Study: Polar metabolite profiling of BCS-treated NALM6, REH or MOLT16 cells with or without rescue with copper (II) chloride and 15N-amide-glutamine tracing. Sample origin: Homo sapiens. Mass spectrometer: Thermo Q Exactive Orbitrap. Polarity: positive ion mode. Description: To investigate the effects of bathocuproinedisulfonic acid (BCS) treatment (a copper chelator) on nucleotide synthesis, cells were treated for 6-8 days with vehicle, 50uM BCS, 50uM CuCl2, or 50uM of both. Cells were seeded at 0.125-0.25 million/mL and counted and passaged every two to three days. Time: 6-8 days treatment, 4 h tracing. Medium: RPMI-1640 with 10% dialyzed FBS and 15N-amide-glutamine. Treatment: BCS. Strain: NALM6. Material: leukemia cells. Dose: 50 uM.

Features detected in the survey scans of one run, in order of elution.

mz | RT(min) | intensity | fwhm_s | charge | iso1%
122.071 | 0.09 | 5.6e5 | 6 | - | -
145.097 | 0.09 | 2.0e5 | 6 | - | -
117.066 | 0.09 | 1.8e5 | 6 | - | -
123.067 | 0.09 | 1.3e5 | 9 | - | -
103.087 | 0.17 | 4.3e5 | 45 | - | -
87.092 | 0.17 | 1.4e5 | 6 | - | -
119.082 | 0.17 | 1.4e5 | 26 | - | -
128.118 | 0.17 | 9.9e4 | 15 | - | -
167.093 | 0.30 | 2.1e5 | 6 | - | -
193.109 | 0.30 | 2.0e5 | 6 | - | -
164.093 | 0.30 | 1.7e5 | 6 | - | -
164.082 | 0.30 | 1.7e5 | 6 | - | -
165.077 | 0.30 | 1.7e5 | 6 | - | -
141.077 | 0.30 | 1.6e5 | 6 | - | -
145.097 | 0.30 | 1.6e5 | 6 | - | -
161.082 | 0.30 | 1.4e5 | 9 | - | -
170.093 | 0.30 | 1.4e5 | 6 | - | -
191.093 | 0.30 | 1.4e5 | 6 | - | -
168.113 | 0.30 | 1.3e5 | 8 | - | -
209.103 | 0.30 | 9.0e4 | 9 | - | -
182.093 | 0.30 | 8.7e4 | 25 | - | -
197.104 | 0.30 | 8.5e4 | 17 | - | -
183.088 | 0.30 | 8.4e4 | 11 | - | -
234.134 | 0.30 | 7.4e4 | 8 | - | -
184.108 | 0.30 | 7.3e4 | 26 | - | -
244.118 | 0.30 | 6.2e4 | 17 | - | -
100.063 | 0.30 | 5.9e4 | 22 | - | -
108.056 | 0.30 | 5.8e4 | 26 | - | -
246.134 | 0.30 | 5.7e4 | 17 | - | -
175.098 | 0.43 | 1.9e5 | 8 | - | -
202.109 | 0.43 | 1.4e5 | 6 | - | -
205.108 | 0.43 | 9.3e4 | 11 | - | -
218.103 | 0.43 | 9.1e4 | 23 | - | -
214.109 | 0.43 | 6.6e4 | 14 | - | -
180.113 | 0.43 | 5.8e4 | 9 | - | -
177.077 | 0.43 | 5.8e4 | 25 | - | -
87.092 | 0.58 | 2.1e5 | 8 | - | -
128.118 | 0.58 | 1.8e5 | 14 | - | -
86.079 | 0.58 | 6.2e4 | 14 | - | -
237.196 | 0.77 | 4.0e5 | 81 | - | -
136.087 | 0.77 | 3.0e5 | 12 | - | -
175.098 | 0.77 | 1.7e5 | 6 | - | -
220.119 | 0.77 | 1.0e5 | 9 | - | -
234.134 | 0.77 | 5.5e4 | 14 | - | -
136.087 | 1.08 | 4.9e5 | 6 | - | -
113.071 | 1.08 | 2.3e5 | 8 | - | -
139.087 | 1.08 | 1.4e5 | 8 | - | -
207.124 | 1.08 | 1.2e5 | 8 | - | -
150.066 | 1.08 | 9.5e4 | 8 | - | -
246.134 | 1.08 | 7.2e4 | 9 | - | -
180.088 | 1.08 | 6.9e4 | 14 | - | -
73.076 | 1.10 | 6.1e5 | 6 | - | -
125.082 | 1.10 | 5.2e5 | 8 | - | -
97.076 | 1.10 | 5.0e5 | 8 | - | -
122.071 | 1.10 | 4.6e5 | 8 | - | -
154.098 | 1.10 | 4.4e5 | 6 | - | -
151.098 | 1.10 | 4.4e5 | 6 | - | -
179.093 | 1.10 | 4.1e5 | 6 | - | -
110.071 | 1.10 | 4.1e5 | 8 | - | -
163.098 | 1.10 | 3.6e5 | 8 | - | -
138.066 | 1.10 | 3.6e5 | 8 | - | -
125.071 | 1.10 | 3.5e5 | 11 | - | -
152.082 | 1.10 | 3.2e5 | 6 | - | -
149.082 | 1.10 | 3.1e5 | 6 | - | -
166.098 | 1.10 | 2.8e5 | 6 | - | -
175.098 | 1.10 | 2.6e5 | 6 | - | -
193.109 | 1.10 | 2.5e5 | 6 | - | -
127.087 | 1.10 | 2.3e5 | 8 | - | -
170.093 | 1.10 | 2.2e5 | 6 | - | -
138.103 | 1.10 | 2.2e5 | 8 | - | -
167.093 | 1.10 | 2.1e5 | 6 | - | -
155.093 | 1.10 | 2.1e5 | 6 | - | -
181.109 | 1.10 | 2.1e5 | 6 | - | -
128.082 | 1.10 | 2.1e5 | 6 | - | -
117.066 | 1.10 | 2.0e5 | 6 | - | -
156.077 | 1.10 | 2.0e5 | 6 | - | -
126.066 | 1.10 | 2.0e5 | 8 | - | -
164.093 | 1.10 | 2.0e5 | 6 | - | -
139.098 | 1.10 | 1.9e5 | 6 | - | -
164.082 | 1.10 | 1.9e5 | 6 | - | -
99.055 | 1.10 | 1.8e5 | 12 | - | -
145.097 | 1.10 | 1.8e5 | 6 | - | -
148.087 | 1.10 | 1.8e5 | 8 | - | -
141.077 | 1.10 | 1.8e5 | 6 | - | -
150.103 | 1.10 | 1.8e5 | 8 | - | -
191.093 | 1.10 | 1.8e5 | 6 | - | -
126.103 | 1.10 | 1.8e5 | 8 | - | -
165.077 | 1.10 | 1.8e5 | 6 | - | -
190.109 | 1.10 | 1.8e5 | 8 | - | -
123.067 | 1.10 | 1.8e5 | 6 | - | -
220.119 | 1.10 | 1.7e5 | 5 | - | -
169.109 | 1.10 | 1.7e5 | 8 | - | -
165.114 | 1.10 | 1.6e5 | 8 | - | -
202.109 | 1.10 | 1.6e5 | 6 | - | -
177.114 | 1.10 | 1.6e5 | 8 | - | -
217.119 | 1.10 | 1.6e5 | 11 | - | -
134.071 | 1.10 | 1.6e5 | 8 | - | -
142.098 | 1.10 | 1.5e5 | 8 | - | -
194.104 | 1.10 | 1.5e5 | 8 | - | -
115.087 | 1.10 | 1.5e5 | 8 | - | -
206.104 | 1.10 | 1.5e5 | 9 | - | -
176.093 | 1.10 | 1.5e5 | 9 | - | -
87.055 | 1.10 | 1.5e5 | 8 | - | -
161.082 | 1.10 | 1.5e5 | 6 | - | -
178.109 | 1.10 | 1.4e5 | 6 | - | -
168.113 | 1.10 | 1.4e5 | 6 | - | -
205.108 | 1.10 | 1.4e5 | 6 | - | -
84.056 | 1.10 | 1.4e5 | 8 | - | -
153.077 | 1.10 | 1.3e5 | 6 | - | -
208.119 | 1.10 | 1.3e5 | 8 | - | -
232.119 | 1.10 | 1.3e5 | 5 | - | -
197.104 | 1.10 | 1.3e5 | 8 | - | -
178.098 | 1.10 | 1.1e5 | 6 | - | -
131.082 | 1.10 | 1.1e5 | 6 | - | -
102.066 | 1.10 | 1.1e5 | 6 | - | -
188.093 | 1.10 | 1.1e5 | 6 | - | -
218.103 | 1.10 | 1.1e5 | 9 | - | -
146.093 | 1.10 | 1.0e5 | 8 | - | -
209.103 | 1.10 | 1.0e5 | 8 | - | -
143.082 | 1.10 | 1.0e5 | 6 | - | -
144.113 | 1.10 | 9.6e4 | 6 | - | -
189.114 | 1.10 | 9.5e4 | 6 | - | -
182.093 | 1.10 | 9.4e4 | 9 | - | -
87.092 | 1.10 | 9.4e4 | 9 | - | -
195.088 | 1.10 | 9.3e4 | 11 | - | -
142.061 | 1.10 | 9.3e4 | 11 | - | -
114.066 | 1.10 | 9.2e4 | 8 | - | -
168.077 | 1.10 | 9.1e4 | 6 | - | -
187.098 | 1.10 | 8.8e4 | 9 | - | -
216.124 | 1.10 | 8.8e4 | 12 | - | -
173.082 | 1.10 | 8.3e4 | 12 | - | -
177.077 | 1.10 | 8.3e4 | 12 | - | -
180.113 | 1.10 | 8.1e4 | 6 | - | -
214.109 | 1.10 | 8.1e4 | 8 | - | -
183.088 | 1.10 | 7.9e4 | 9 | - | -
234.134 | 1.10 | 7.9e4 | 12 | - | -
135.067 | 1.10 | 7.7e4 | 9 | - | -
109.076 | 1.10 | 7.7e4 | 8 | - | -
155.082 | 1.10 | 7.6e4 | 8 | - | -
204.124 | 1.10 | 7.5e4 | 8 | - | -
124.051 | 1.10 | 6.9e4 | 11 | - | -
144.077 | 1.10 | 6.9e4 | 6 | - | -
130.098 | 1.10 | 6.8e4 | 9 | - | -
108.056 | 1.10 | 6.3e4 | 11 | - | -
100.051 | 1.10 | 6.2e4 | 6 | - | -
183.124 | 1.10 | 6.0e4 | 12 | - | -
87.092 | 1.28 | 2.0e5 | 9 | - | -
128.118 | 1.28 | 1.4e5 | 8 | - | -
179.093 | 1.49 | 2.1e5 | 6 | - | -
193.109 | 1.49 | 1.8e5 | 6 | - | -
202.109 | 1.49 | 1.3e5 | 6 | - | -
181.109 | 1.49 | 1.2e5 | 6 | - | -
188.093 | 1.49 | 8.6e4 | 6 | - | -
195.088 | 1.49 | 8.5e4 | 8 | - | -
189.114 | 1.49 | 7.9e4 | 6 | - | -
98.071 | 1.51 | 6.0e5 | 8 | - | -
182.190 | 1.54 | 3.9e5 | 58 | 1 | 15
862.552 | 1.64 | 1.2e5 | 10 | - | -
577.517 | 1.67 | 3.5e5 | 9 | 1 | 41
339.287 | 1.67 | 3.1e5 | 12 | - | -
885.543 | 1.67 | 2.8e5 | 13 | - | -
886.550 | 1.67 | 2.6e5 | 10 | - | -
126.103 | 1.67 | 2.4e5 | 5 | - | -
909.542 | 1.67 | 2.1e5 | 9 | - | -
884.539 | 1.67 | 1.8e5 | 10 | - | -
387.288 | 1.67 | 1.3e5 | 6 | - | -
864.567 | 1.67 | 1.2e5 | 7 | 1 | 75
361.273 | 1.67 | 1.0e5 | 6 | - | -
840.566 | 1.69 | 6.3e5 | 12 | 1 | 47
788.539 | 1.69 | 5.4e5 | 12 | 1 | 44
762.523 | 1.69 | 4.2e5 | 13 | - | -
625.515 | 1.69 | 3.9e5 | 13 | 1 | 30
918.368 | 1.69 | 3.4e5 | 10 | 1 | 65
943.413 | 1.69 | 3.2e5 | 7 | 1 | 54
876.554 | 1.69 | 3.0e5 | 10 | 1 | 50
100.509 | 1.69 | 1.9e5 | 10 | - | -
860.536 | 1.69 | 1.4e5 | 12 | 1 | 64
87.839 | 1.69 | 1.2e5 | 9 | - | -
810.522 | 1.69 | 1.1e5 | 10 | - | -
100.621 | 1.69 | 9.5e4 | 9 | - | -
90.066 | 1.72 | 5.8e5 | 6 | - | -
885.363 | 1.72 | 5.4e5 | 10 | 1 | 56
137.082 | 1.72 | 4.9e5 | 7 | - | -
87.510 | 1.72 | 3.5e5 | 7 | - | -
81.394 | 1.72 | 3.3e5 | 6 | - | -
85.394 | 1.72 | 3.1e5 | 9 | - | -
880.584 | 1.72 | 2.8e5 | 15 | 1 | 69
179.093 | 1.72 | 2.7e5 | 6 | - | -
869.366 | 1.72 | 2.7e5 | 9 | - | -
722.506 | 1.72 | 2.6e5 | 22 | - | -
87.062 | 1.72 | 2.4e5 | 12 | - | -
163.098 | 1.72 | 2.3e5 | 12 | - | -
149.082 | 1.72 | 2.0e5 | 29 | - | -
691.308 | 1.72 | 2.0e5 | 10 | - | -
449.335 | 1.72 | 1.8e5 | 16 | - | -
193.108 | 1.72 | 1.7e5 | 16 | - | -
166.098 | 1.72 | 1.7e5 | 13 | - | -
732.337 | 1.72 | 1.6e5 | 6 | - | -
139.098 | 1.72 | 1.5e5 | 6 | - | -
901.340 | 1.72 | 1.5e5 | 9 | - | -
